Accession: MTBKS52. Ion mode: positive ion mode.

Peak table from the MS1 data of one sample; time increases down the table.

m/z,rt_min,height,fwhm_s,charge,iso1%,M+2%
626.516,17.09,3.1e1,6,-,-,-
740.625,17.09,2.8e1,4,-,-,-
860.525,17.09,2.2e1,4,-,-,-
644.558,17.10,7.1e1,4,-,-,-
635.573,17.10,6.8e1,6,-,-,-
522.462,17.10,5.8e1,11,-,-,-
600.504,17.10,4.9e1,6,-,-,-
362.905,17.10,3.2e1,6,-,-,-
518.433,17.10,3.1e1,4,-,-,-
517.408,17.10,2.1e1,9,-,-,-
595.544,17.11,6.1e1,5,-,-,-
707.632,17.11,3.9e1,4,-,-,-
730.639,17.11,3.5e1,3,-,-,-
515.321,17.11,1.9e1,5,-,-,-
493.415,17.11,1.7e1,5,-,-,-
505.397,17.11,1.4e1,3,-,-,-
663.404,17.12,8.5e1,7,1,59,-
609.562,17.12,7.2e1,12,-,-,-
605.529,17.12,6.5e1,12,-,-,-
742.434,17.12,5.2e1,6,1,61,-
471.306,17.12,2.3e1,8,-,-,-
514.496,17.12,2.3e1,10,-,-,-
672.589,17.12,6.6e1,8,-,-,-
510.456,17.12,5.1e1,6,-,-,-
684.143,17.12,4.5e1,5,-,-,-
520.441,17.12,4.2e1,9,-,-,-
691.635,17.12,3.7e1,9,-,-,-
747.462,17.12,3.5e1,6,-,-,-
715.616,17.12,3.2e1,7,-,-,-
506.431,17.12,2.8e1,7,-,-,-
802.721,17.12,2.5e1,7,-,-,-
678.626,17.13,7.5e1,5,-,-,-
536.480,17.13,6.4e1,13,-,-,-
563.487,17.13,5.5e1,7,-,-,-
512.471,17.13,4.8e1,5,-,-,-
526.485,17.13,4.7e1,8,-,-,-
561.472,17.13,4.1e1,14,-,-,-
511.472,17.13,2.5e1,7,-,-,-
743.643,17.13,2.4e1,4,-,-,-
550.491,17.14,7.4e1,10,-,-,-
273.157,17.14,5.3e1,22,-,-,-
546.461,17.14,4.8e1,5,-,-,-
587.487,17.14,3.9e1,3,-,-,-
182.188,17.14,3.8e1,28,-,-,-
653.617,17.14,3.6e1,4,-,-,-
674.598,17.15,7.8e1,7,-,-,-
623.583,17.15,7.6e1,7,-,-,-
548.475,17.15,7.2e1,12,-,-,-
569.534,17.15,4.3e1,8,-,-,-
545.446,17.15,3.0e1,6,-,-,-
482.423,17.15,2.9e1,3,-,-,-
667.521,17.15,2.4e1,8,-,-,-
698.159,17.15,2.1e1,7,-,-,-
569.809,17.15,1.6e1,5,-,-,-
538.492,17.16,7.9e1,37,-,-,-
158.965,17.16,5.8e1,10,-,-,-
586.484,17.16,5.6e1,11,-,-,-
577.505,17.16,5.3e1,7,-,-,-
589.505,17.16,5.1e1,14,-,-,-
508.444,17.16,3.8e1,7,-,-,-
652.613,17.17,8.1e1,5,-,-,-
642.539,17.17,6.1e1,11,-,-,-
647.562,17.17,5.9e1,5,-,-,-
560.472,17.17,5.1e1,12,-,-,-
686.587,17.17,5.0e1,3,-,-,-
129.991,17.17,4.7e1,20,-,-,-
627.503,17.17,4.0e1,3,-,-,-
521.442,17.17,3.0e1,11,-,-,-
639.634,17.17,2.9e1,4,-,-,-
799.623,17.17,2.9e1,4,-,-,-
391.272,17.17,2.4e1,3,-,-,-
733.653,17.17,2.4e1,3,-,-,-
217.100,17.17,2.3e1,7,-,-,-
554.517,17.17,7.0e1,6,-,-,-
675.592,17.17,5.1e1,4,-,-,-
570.558,17.17,5.1e1,6,-,-,-
469.898,17.17,3.8e1,10,-,-,-
673.824,17.17,1.4e1,5,-,-,-
658.574,17.18,6.9e1,8,-,-,-
629.520,17.18,4.4e1,4,-,-,-
496.448,17.18,2.9e1,3,-,-,-
559.452,17.18,2.6e1,4,-,-,-
215.120,17.18,2.6e1,17,-,-,-
530.426,17.18,2.0e1,4,-,-,-
537.873,17.18,1.9e1,11,-,-,-
664.609,17.19,8.4e1,4,-,-,-
630.541,17.19,8.2e1,13,-,-,-
595.541,17.19,6.8e1,4,-,-,-
567.523,17.19,5.2e1,4,-,-,-
641.521,17.19,3.9e1,7,-,-,-
362.909,17.19,3.6e1,5,-,-,-
482.437,17.19,3.5e1,5,-,-,-
509.449,17.19,2.6e1,3,-,-,-
621.564,17.20,6.7e1,10,-,-,-
656.558,17.20,6.0e1,9,-,-,-
600.499,17.20,5.3e1,17,-,-,-
443.300,17.20,5.2e1,9,-,-,-
643.535,17.20,5.0e1,3,-,-,-
551.491,17.20,4.7e1,6,-,-,-
146.983,17.20,3.1e1,38,-,-,-
544.440,17.20,2.5e1,4,-,-,-
498.868,17.20,2.4e1,10,-,-,-
102.095,17.20,2.3e1,16,-,-,-
468.425,17.20,1.9e1,3,-,-,-
628.534,17.21,5.2e1,4,-,-,-
625.596,17.21,4.3e1,4,-,-,-
520.459,17.21,4.2e1,3,-,-,-
697.599,17.21,3.8e1,4,-,-,-
229.133,17.21,3.6e1,12,-,-,-
494.430,17.21,3.5e1,15,-,-,-
401.917,17.21,3.2e1,3,-,-,-
573.466,17.21,3.2e1,7,-,-,-
800.618,17.21,2.8e1,5,-,-,-
493.423,17.21,2.2e1,4,-,-,-
517.396,17.21,1.8e1,6,-,-,-
616.523,17.22,8.1e1,18,-,-,-
638.596,17.22,8.0e1,8,-,-,-
690.622,17.22,7.5e1,13,-,-,-
593.526,17.22,6.7e1,10,-,-,-
704.636,17.22,6.2e1,5,-,-,-
420.290,17.22,5.6e1,5,-,-,-
539.493,17.22,5.4e1,18,-,-,-
684.582,17.22,5.1e1,8,-,-,-
716.627,17.22,5.1e1,7,1,68,-
549.475,17.22,5.0e1,26,-,-,-
728.637,17.22,4.3e1,3,-,-,-
671.565,17.22,4.1e1,7,-,-,-
422.304,17.22,3.3e1,5,-,-,-
633.556,17.23,8.2e1,23,-,-,-
637.585,17.23,6.4e1,6,-,-,-
657.558,17.23,4.8e1,11,-,-,-
541.513,17.23,3.5e1,5,-,-,-
634.818,17.23,2.4e1,5,-,-,-
660.586,17.23,8.5e1,6,-,-,-
588.499,17.23,6.7e1,19,-,-,-
663.604,17.23,6.0e1,8,-,-,-
640.535,17.23,4.7e1,7,-,-,-
657.546,17.23,4.4e1,5,-,-,-
504.422,17.23,1.6e1,6,-,-,-
486.470,17.23,1.6e1,5,-,-,-
565.493,17.24,4.6e1,5,-,-,-
525.466,17.24,3.0e1,4,-,-,-
566.837,17.24,2.6e1,7,-,-,-
484.456,17.24,2.4e1,5,-,-,-
259.137,17.24,1.6e1,5,-,-,-
576.501,17.25,8.5e1,20,-,-,-
652.599,17.25,8.1e1,11,-,-,-
712.614,17.25,3.9e1,5,-,-,-
726.609,17.25,3.0e1,4,-,-,-
555.540,17.25,2.7e1,8,-,-,-
506.439,17.25,2.5e1,8,-,-,-
507.427,17.25,2.3e1,5,-,-,-
654.567,17.26,6.4e1,5,-,-,-
603.501,17.26,5.8e1,4,-,-,-
722.640,17.26,5.5e1,4,-,-,-
522.470,17.26,5.1e1,7,-,-,-
698.594,17.26,5.1e1,24,-,-,-
725.636,17.26,3.2e1,4,-,-,-
102.133,17.26,2.9e1,18,-,-,-
543.414,17.26,2.3e1,6,-,-,-
607.548,17.27,7.8e1,13,-,-,-
704.620,17.27,6.7e1,5,-,-,-
581.526,17.27,6.6e1,10,-,-,-
560.463,17.27,5.2e1,4,-,-,-
563.487,17.27,4.7e1,5,-,-,-
738.648,17.27,3.9e1,4,-,-,-
531.336,17.27,3.0e1,5,-,-,-
661.584,17.28,7.0e1,33,-,-,-
631.539,17.28,6.2e1,5,-,-,-
656.546,17.28,6.0e1,5,-,-,-
670.568,17.28,5.9e1,9,-,-,-
601.496,17.28,5.3e1,3,-,-,-
712.600,17.28,4.7e1,9,1,68,-
399.292,17.28,3.8e1,8,-,-,-
571.450,17.28,2.9e1,4,-,-,-
754.637,17.28,2.6e1,3,-,-,-
556.422,17.28,2.0e1,5,-,-,-
593.536,17.28,6.6e1,4,-,-,-
659.566,17.28,6.0e1,12,-,-,-
512.472,17.28,4.2e1,4,-,-,-
720.671,17.28,4.0e1,3,-,-,-
339.329,17.28,2.4e1,8,-,-,-
635.574,17.29,7.5e1,17,-,-,-
536.471,17.29,6.2e1,3,-,-,-
535.471,17.29,3.6e1,7,-,-,-
727.628,17.29,2.2e1,7,-,-,-
605.525,17.30,7.1e1,7,-,-,-
565.505,17.30,5.4e1,22,-,-,-
598.478,17.30,3.9e1,4,-,-,-
558.452,17.30,2.4e1,5,-,-,-
530.812,17.30,2.3e1,4,-,-,-
544.453,17.30,2.2e1,4,-,-,-
566.850,17.30,2.2e1,4,-,-,-
703.521,17.30,2.2e1,7,-,-,-
672.582,17.31,7.3e1,21,-,-,-
617.529,17.31,6.4e1,7,-,-,-
746.662,17.31,4.6e1,5,-,-,-
724.626,17.31,4.4e1,10,-,-,-
533.444,17.31,3.5e1,5,-,-,-
719.673,17.31,2.3e1,3,-,-,-
802.732,17.31,2.3e1,8,-,-,-
529.408,17.31,1.8e1,3,-,-,-
595.542,17.32,7.4e1,4,-,-,-
574.489,17.32,5.6e1,3,-,-,-
643.538,17.32,4.2e1,3,-,-,-
768.658,17.32,2.2e1,7,-,-,-
659.571,17.33,6.1e1,10,-,-,-
551.496,17.33,3.9e1,7,-,-,-
756.641,17.33,3.4e1,7,-,-,-
687.615,17.33,3.3e1,5,-,-,-
740.622,17.33,2.9e1,7,-,-,-
498.859,17.33,2.5e1,6,-,-,-
466.402,17.33,2.0e1,6,-,-,-
628.519,17.34,5.7e1,11,-,-,-
567.517,17.34,5.3e1,7,-,-,-
629.524,17.34,4.9e1,4,-,-,-
689.601,17.34,3.8e1,2,-,-,-
1022.520,17.34,1.9e1,3,-,-,-
680.609,17.34,7.8e1,4,-,-,-
568.541,17.34,7.0e1,8,-,-,-
215.120,17.34,3.7e1,5,-,-,-
546.456,17.34,3.6e1,3,-,-,-
709.584,17.34,3.2e1,5,-,-,-
494.419,17.34,2.9e1,5,-,-,-
623.574,17.35,8.3e1,21,-,-,-
678.617,17.35,7.3e1,3,-,-,-
619.540,17.35,6.8e1,19,-,-,-
551.488,17.35,5.2e1,13,-,-,-
614.512,17.35,4.9e1,2,-,-,-
699.588,17.35,3.4e1,3,-,-,-
752.653,17.35,2.8e1,5,-,-,-
517.403,17.35,2.1e1,9,-,-,-
557.445,17.36,2.9e1,4,-,-,-
630.541,17.37,8.3e1,13,-,-,-
548.473,17.37,6.1e1,9,-,-,-
710.612,17.37,4.5e1,13,-,-,-
555.520,17.37,4.4e1,3,-,-,-
587.469,17.37,3.9e1,4,-,-,-
573.476,17.37,3.3e1,7,-,-,-
513.488,17.37,2.1e1,4,-,-,-
590.519,17.38,8.4e1,10,-,-,-
649.589,17.38,7.2e1,8,-,-,-
593.527,17.38,7.0e1,12,-,-,-
714.619,17.38,5.1e1,7,-,-,-
521.444,17.38,2.9e1,3,-,-,-
653.503,17.38,2.6e1,6,-,-,-
514.500,17.38,2.3e1,5,-,-,-
751.661,17.38,2.1e1,5,-,-,-
365.873,17.38,1.5e1,5,-,-,-
595.558,17.39,6.3e1,3,-,-,-
677.606,17.39,4.8e1,7,-,-,-
413.241,17.39,4.0e1,7,-,-,-
768.667,17.39,2.8e1,7,-,-,-
471.287,17.39,1.8e1,5,-,-,-
576.505,17.39,8.4e1,19,-,-,-
552.506,17.39,8.4e1,30,-,-,-
441.270,17.39,7.4e1,8,-,-,-
419.299,17.39,5.2e1,5,-,-,-
611.571,17.39,5.1e1,8,-,-,-
686.454,17.39,4.3e1,4,-,-,-
695.564,17.39,3.2e1,5,-,-,-
516.415,17.39,2.0e1,4,-,-,-
478.407,17.39,1.7e1,4,-,-,-
637.584,17.40,7.7e1,16,-,-,-
704.631,17.40,7.3e1,5,-,-,-
589.498,17.40,6.1e1,15,-,-,-
645.542,17.40,5.4e1,6,-,-,-
696.603,17.40,5.0e1,2,-,-,-
746.654,17.40,4.3e1,4,-,-,-
492.427,17.40,4.1e1,3,-,-,-
508.444,17.40,4.1e1,18,-,-,-
518.435,17.40,2.2e1,4,-,-,-
777.527,17.40,2.1e1,2,-,-,-
197.976,17.40,2.1e1,4,-,-,-
647.575,17.41,7.1e1,9,-,-,-
540.507,17.41,6.9e1,18,-,-,-
603.511,17.41,6.1e1,30,-,-,-
1021.570,17.41,4.4e1,6,-,-,-
535.453,17.41,4.3e1,4,-,-,-
421.311,17.41,4.1e1,3,-,-,-
541.502,17.41,2.9e1,4,-,-,-
544.441,17.41,2.5e1,5,-,-,-
870.674,17.41,2.1e1,5,-,-,-
764.457,17.41,2.0e1,3,-,-,-
197.970,17.41,2.0e1,20,-,-,-
717.673,17.41,2.0e1,6,-,-,-
647.564,17.42,6.2e1,5,-,-,-
621.569,17.42,6.2e1,6,-,-,-
675.593,17.42,5.5e1,4,-,-,-
684.577,17.42,5.0e1,6,-,-,-
469.895,17.42,4.2e1,18,-,-,-
575.472,17.42,4.0e1,5,-,-,-
532.443,17.42,3.5e1,7,-,-,-
771.714,17.42,1.9e1,4,-,-,-
702.614,17.43,7.2e1,6,-,-,-
559.451,17.43,3.7e1,6,-,-,-
598.567,17.43,3.7e1,5,-,-,-
515.384,17.43,2.1e1,4,-,-,-
595.546,17.44,6.4e1,7,-,-,-
581.531,17.44,6.1e1,13,-,-,-
642.538,17.44,6.1e1,8,-,-,-
654.562,17.44,5.8e1,8,-,-,-
670.574,17.44,5.5e1,4,-,-,-
510.465,17.44,4.8e1,5,-,-,-
629.521,17.44,4.6e1,4,-,-,-
539.490,17.44,3.4e1,4,-,-,-
547.456,17.44,3.2e1,7,-,-,-
521.438,17.44,2.8e1,3,-,-,-
530.415,17.44,1.9e1,3,-,-,-
504.426,17.44,1.9e1,4,-,-,-
688.608,17.45,7.8e1,13,-,-,-
692.626,17.45,7.6e1,7,-,-,-
694.620,17.45,6.7e1,5,-,-,-
651.597,17.45,6.3e1,8,-,-,-
536.474,17.45,6.1e1,10,-,-,-
663.605,17.45,5.5e1,7,-,-,-
560.471,17.45,5.1e1,10,-,-,-
736.636,17.45,4.3e1,4,1,61,-
715.626,17.45,2.9e1,8,-,-,-
102.131,17.45,2.9e1,11,-,-,-
186.147,17.45,2.6e1,8,-,-,-
666.767,17.45,2.1e1,3,-,-,-
556.425,17.45,2.0e1,4,-,-,-
741.815,17.45,1.9e1,3,-,-,-
638.600,17.45,7.9e1,2,-,-,-
540.512,17.45,7.0e1,4,-,-,-
619.551,17.45,6.9e1,4,-,-,-
567.523,17.45,6.9e1,4,-,-,-
614.505,17.45,5.8e1,10,-,-,-
680.637,17.45,5.5e1,6,-,-,-
671.573,17.45,4.6e1,10,-,-,-
413.251,17.45,4.6e1,3,-,-,-
685.577,17.45,4.3e1,7,-,-,-
486.462,17.45,2.2e1,4,-,-,-
478.397,17.45,1.7e1,3,-,-,-
588.501,17.46,6.8e1,6,-,-,-
673.590,17.46,4.3e1,4,-,-,-
572.475,17.46,4.1e1,7,-,-,-
401.918,17.46,3.9e1,3,-,-,-
470.429,17.46,1.6e1,6,-,-,-
513.486,17.46,1.6e1,4,-,-,-
609.554,17.47,7.0e1,13,-,-,-
579.512,17.47,6.7e1,10,-,-,-
574.484,17.47,6.2e1,8,-,-,-
526.496,17.47,5.4e1,18,-,-,-
520.450,17.47,3.8e1,15,-,-,-
494.435,17.47,2.7e1,11,-,-,-
591.516,17.48,6.4e1,17,-,-,-
663.588,17.48,6.2e1,8,-,-,-
524.475,17.48,5.7e1,13,1,52,-
535.462,17.48,4.1e1,8,-,-,-
655.535,17.48,3.5e1,5,-,-,-
644.536,17.49,7.9e1,4,-,-,-
704.621,17.49,7.2e1,3,-,-,-
631.534,17.49,6.9e1,6,-,-,-
577.503,17.49,6.2e1,18,-,-,-
734.667,17.49,5.6e1,5,-,-,-
733.629,17.49,3.4e1,3,-,-,-
1022.549,17.49,3.2e1,7,-,-,-
514.491,17.49,3.0e1,3,-,-,-
533.432,17.49,2.7e1,4,-,-,-
124.091,17.49,1.5e1,5,-,-,-
690.621,17.50,7.0e1,5,-,-,-
652.614,17.50,6.4e1,3,-,-,-
522.470,17.50,5.8e1,7,-,-,-
510.472,17.50,4.1e1,3,-,-,-
713.597,17.50,2.6e1,5,-,-,-
584.462,17.50,2.4e1,4,-,-,-
597.449,17.50,2.2e1,10,-,-,-
170.097,17.50,1.5e1,5,-,-,-
602.509,17.50,7.3e1,9,-,-,-
640.555,17.50,6.1e1,4,-,-,-
659.562,17.50,5.3e1,5,-,-,-
534.463,17.50,5.3e1,8,-,-,-
455.286,17.50,2.8e1,2,-,-,-
557.435,17.50,2.7e1,10,-,-,-
482.431,17.50,2.4e1,5,-,-,-
391.266,17.50,1.6e1,3,-,-,-
550.492,17.51,7.8e1,21,-,-,-
605.526,17.51,7.4e1,9,-,-,-
668.576,17.51,6.1e1,9,-,-,-
534.453,17.51,4.8e1,7,-,-,-
561.470,17.51,4.7e1,9,-,-,-
629.535,17.51,4.3e1,4,-,-,-
573.474,17.51,4.1e1,4,-,-,-
558.470,17.51,3.9e1,4,-,-,-
555.518,17.51,2.9e1,3,-,-,-
673.829,17.51,1.8e1,5,-,-,-
464.390,17.51,1.6e1,5,-,-,-
607.533,17.52,8.2e1,9,-,-,-
586.484,17.52,4.4e1,10,-,-,-
512.487,17.52,3.9e1,6,-,-,-
498.869,17.52,3.0e1,9,-,-,-
497.439,17.52,2.0e1,4,-,-,-
795.658,17.52,1.6e1,5,-,-,-
644.547,17.53,7.8e1,7,-,-,-
649.577,17.53,7.0e1,5,-,-,-
553.510,17.53,5.0e1,4,-,-,-
673.582,17.53,4.9e1,7,-,-,-
702.623,17.53,4.9e1,3,-,-,-
